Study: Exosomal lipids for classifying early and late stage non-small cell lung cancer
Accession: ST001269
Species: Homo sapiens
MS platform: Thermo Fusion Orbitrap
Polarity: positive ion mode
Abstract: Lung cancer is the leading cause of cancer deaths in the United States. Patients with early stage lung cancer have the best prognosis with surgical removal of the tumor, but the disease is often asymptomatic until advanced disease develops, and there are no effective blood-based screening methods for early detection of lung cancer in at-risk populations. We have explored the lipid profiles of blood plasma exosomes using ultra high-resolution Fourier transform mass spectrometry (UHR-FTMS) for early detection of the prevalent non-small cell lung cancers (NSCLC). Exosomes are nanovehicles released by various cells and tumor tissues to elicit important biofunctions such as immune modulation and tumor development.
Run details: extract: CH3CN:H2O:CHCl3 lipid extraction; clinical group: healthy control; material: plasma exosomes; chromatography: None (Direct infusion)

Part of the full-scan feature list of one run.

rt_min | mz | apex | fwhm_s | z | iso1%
7.00 | 1540.251 | 1.5e5 | 59 | - | -
7.00 | 1316.206 | 1.4e5 | 75 | - | -
7.00 | 948.720 | 1.3e5 | 54 | - | -
7.00 | 464.144 | 1.2e5 | 86 | - | -
7.00 | 300.290 | 1.1e5 | 75 | - | -
7.09 | 796.738 | 3.1e5 | 27 | - | -
7.09 | 605.373 | 1.9e5 | 113 | - | -
7.09 | 921.731 | 1.1e5 | 27 | - | -
7.09 | 677.685 | 1.1e5 | 70 | - | -
7.27 | 372.105 | 1.0e5 | 178 | - | -
7.45 | 796.738 | 2.8e5 | 32 | - | -
7.45 | 618.379 | 1.1e5 | 43 | - | -
7.54 | 903.820 | 1.9e6 | 54 | - | -
7.54 | 905.757 | 8.1e5 | 48 | - | -
7.54 | 905.836 | 7.8e5 | 43 | - | -
7.54 | 812.616 | 3.7e5 | 221 | - | -
7.54 | 161.096 | 2.3e5 | 194 | - | -
7.54 | 799.679 | 1.3e5 | 328 | - | -
7.54 | 627.385 | 1.3e5 | 86 | - | -
7.54 | 462.289 | 1.2e5 | 86 | - | -
7.54 | 249.185 | 1.2e5 | 59 | - | -
7.54 | 318.218 | 1.2e5 | 70 | - | -
7.54 | 317.324 | 1.1e5 | 86 | - | -
7.54 | 366.373 | 1.1e5 | 38 | - | -
7.54 | 692.625 | 1.0e5 | 70 | - | -
7.63 | 879.741 | 9.1e5 | 161 | - | -
7.63 | 516.332 | 1.2e5 | 86 | - | -
7.63 | 420.885 | 1.2e5 | 97 | - | -
7.72 | 1197.852 | 1.4e5 | 54 | - | -
7.72 | 610.328 | 1.1e5 | 59 | - | -
7.72 | 396.332 | 9.9e4 | 75 | - | -
7.99 | 846.755 | 1.1e6 | 22 | - | -
8.35 | 905.757 | 6.1e5 | 27 | - | -
8.35 | 794.723 | 5.2e5 | 43 | - | -
8.35 | 788.677 | 8.8e4 | 43 | - | -
8.53 | 549.507 | 1.0e5 | 75 | - | -
8.53 | 389.256 | 8.7e4 | 48 | - | -
8.53 | 752.607 | 8.6e4 | 70 | - | -
8.53 | 235.206 | 8.3e4 | 43 | - | -
8.62 | 877.805 | 2.3e6 | 75 | - | -
8.62 | 903.820 | 1.9e6 | 70 | - | -
8.62 | 846.755 | 1.4e6 | 81 | - | -
8.62 | 820.739 | 1.2e6 | 86 | - | -
8.62 | 905.836 | 6.9e5 | 54 | - | -
8.62 | 517.903 | 1.4e5 | 59 | - | -
8.62 | 469.327 | 1.2e5 | 32 | - | -
8.62 | 584.452 | 1.2e5 | 113 | - | -
8.62 | 610.329 | 1.0e5 | 32 | - | -
8.62 | 537.536 | 9.8e4 | 59 | - | -
8.62 | 948.721 | 9.7e4 | 38 | - | -
8.62 | 869.742 | 9.7e4 | 59 | - | -
8.62 | 268.263 | 9.6e4 | 38 | - | -
8.62 | 397.201 | 9.5e4 | 86 | - | -
8.62 | 832.583 | 8.8e4 | 81 | - | -
8.71 | 1564.251 | 1.0e5 | 97 | - | -
8.71 | 848.539 | 1.0e5 | 54 | - | -
8.89 | 624.847 | 1.3e5 | 210 | - | -
9.07 | 605.373 | 1.8e5 | 54 | - | -
9.07 | 180.138 | 1.4e5 | 65 | - | -
9.07 | 362.799 | 1.3e5 | 59 | - | -
9.07 | 236.173 | 1.2e5 | 156 | - | -
9.07 | 280.235 | 1.1e5 | 59 | - | -
9.07 | 1048.773 | 1.1e5 | 75 | - | -
9.07 | 310.310 | 9.2e4 | 43 | - | -
9.07 | 785.653 | 8.6e4 | 27 | - | -
9.16 | 794.723 | 6.5e5 | 81 | - | -
9.16 | 505.174 | 7.6e4 | 48 | - | -
9.25 | 463.150 | 1.4e5 | 38 | - | -
9.25 | 1316.206 | 1.3e5 | 70 | - | -
9.25 | 447.117 | 1.3e5 | 43 | - | -
9.25 | 462.289 | 1.1e5 | 81 | - | -
9.25 | 708.512 | 1.1e5 | 32 | - | -
9.25 | 261.185 | 9.4e4 | 91 | - | -
9.34 | 899.710 | 1.1e5 | 156 | - | -
9.43 | 640.895 | 1.1e5 | 54 | - | -
9.43 | 504.281 | 9.7e4 | 156 | - | -
9.51 | 877.805 | 2.3e6 | 27 | - | -
9.51 | 869.742 | 1.2e5 | 27 | - | -
9.51 | 468.247 | 9.8e4 | 43 | - | -
10.14 | 799.679 | 1.0e5 | 32 | - | -
10.23 | 794.723 | 6.2e5 | 38 | - | -
